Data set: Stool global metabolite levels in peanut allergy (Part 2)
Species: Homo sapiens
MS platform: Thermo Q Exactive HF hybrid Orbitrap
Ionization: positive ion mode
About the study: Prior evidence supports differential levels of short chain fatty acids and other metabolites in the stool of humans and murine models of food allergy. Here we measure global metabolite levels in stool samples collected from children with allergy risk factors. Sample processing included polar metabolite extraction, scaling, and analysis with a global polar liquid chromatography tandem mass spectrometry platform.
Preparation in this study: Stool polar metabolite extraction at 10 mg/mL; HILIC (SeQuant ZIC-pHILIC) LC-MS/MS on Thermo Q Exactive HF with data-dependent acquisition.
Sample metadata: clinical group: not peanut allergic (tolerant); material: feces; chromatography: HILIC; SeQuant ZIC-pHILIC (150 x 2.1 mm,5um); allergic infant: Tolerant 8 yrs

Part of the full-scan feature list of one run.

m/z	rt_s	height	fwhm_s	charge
234.1091	772	4.1e5	15	1
413.1222	775	3.2e5	19	1
413.1193	776	3.2e5	18	-
205.1188	776	2.2e5	12	1
301.1520	778	1.7e5	27	1
106.0868	781	6.5e5	21	-
301.1491	782	1.3e5	31	1
289.1618	783	5.6e5	12	1
246.1076	783	1.9e5	13	1
375.1743	783	1.5e5	16	-
375.1779	783	1.4e5	16	-
351.1773	785	3.1e5	17	1
289.1625	786	4.0e5	6	1
351.1747	786	2.7e5	18	1
246.1095	787	1.4e5	18	1
261.1562	789	4.9e5	10	-
309.1668	789	1.3e5	14	-
233.1431	791	1.7e5	15	-
214.0914	791	1.4e5	49	-
167.1184	795	1.7e5	27	-
136.0761	796	1.9e5	29	-
122.0638	801	6.6e5	20	-
162.1322	802	2.4e5	23	-
205.0823	805	6.9e5	13	1
163.1234	805	1.4e5	37	-
183.1108	806	7.6e5	18	1
185.1289	806	1.5e5	27	-
151.1235	806	1.4e5	55	-
145.1056	807	3.1e5	28	-
241.0285	807	1.9e5	13	-
219.1343	809	3.9e5	14	-
241.0267	809	1.3e5	14	-
163.1332	811	2.4e5	175	-
291.1561	811	2.0e5	18	1
148.1335	811	1.3e5	22	-
276.1558	813	8.2e5	10	1
278.1257	813	2.1e5	9	-
166.1078	813	2.0e5	40	-
291.1537	813	1.9e5	22	1
97.9920	813	1.7e5	72	-
147.1131	814	4.2e5	22	-
146.9807	815	2.7e5	41	-
214.0911	815	1.5e5	25	-
210.1605	817	5.3e5	24	1
301.1492	822	1.5e5	21	1
134.0452	823	1.6e5	5	-
272.1362	823	1.4e5	13	-
219.1346	823	1.4e5	16	-
301.1519	823	1.4e5	20	1
247.1837	827	2.3e5	22	1
319.1596	827	1.8e5	15	1
199.1192	827	1.7e5	13	1
319.1625	828	2.4e5	12	1
193.1340	828	1.5e5	44	-
214.0911	828	1.5e5	20	-
244.6585	831	1.3e5	16	2
263.1603	834	1.7e5	14	-
137.1077	841	1.5e5	22	-
89.1080	847	2.3e5	112	-
98.0970	848	6.3e5	22	1
128.9538	852	8.5e5	48	-
136.0971	856	7.1e5	28	-
171.1131	860	5.2e5	87	-
196.1448	860	4.9e5	22	1
217.1912	860	3.6e5	25	1
205.1188	861	1.6e5	18	1
180.0448	865	1.5e5	97	-
160.0972	865	1.3e5	9	-
157.1339	869	3.0e5	23	-
236.1841	869	1.5e5	102	-
266.1863	872	7.1e5	25	1
227.1585	872	2.9e5	22	-
160.0972	872	1.8e5	20	-
236.1842	873	1.3e5	66	-
279.1541	882	2.8e5	23	-
238.1552	883	3.0e5	35	1
233.1611	884	2.6e5	19	-
279.1559	884	2.6e5	24	-
270.1814	884	2.1e5	27	1
241.1542	887	1.7e5	32	-
205.1550	890	8.5e5	13	1
227.1587	890	1.4e5	9	-
166.1077	891	3.0e5	33	-
97.9920	891	1.9e5	77	-
149.1077	892	2.2e5	8	-
214.0909	893	2.0e5	84	1
148.0606	896	7.6e5	13	1
266.1870	896	2.1e5	17	-
258.0981	896	1.4e5	12	-
142.9389	897	5.6e5	17	-
213.0986	897	4.1e5	136	-
176.1033	897	3.9e5	14	-
208.1548	897	2.1e5	18	-
337.1731	901	1.5e5	14	1
137.1077	902	3.4e5	28	1
146.9807	902	2.9e5	104	-
164.9209	902	2.4e5	22	-
238.1556	902	2.2e5	19	-
236.1834	902	1.8e5	106	-
236.1846	905	1.3e5	24	-
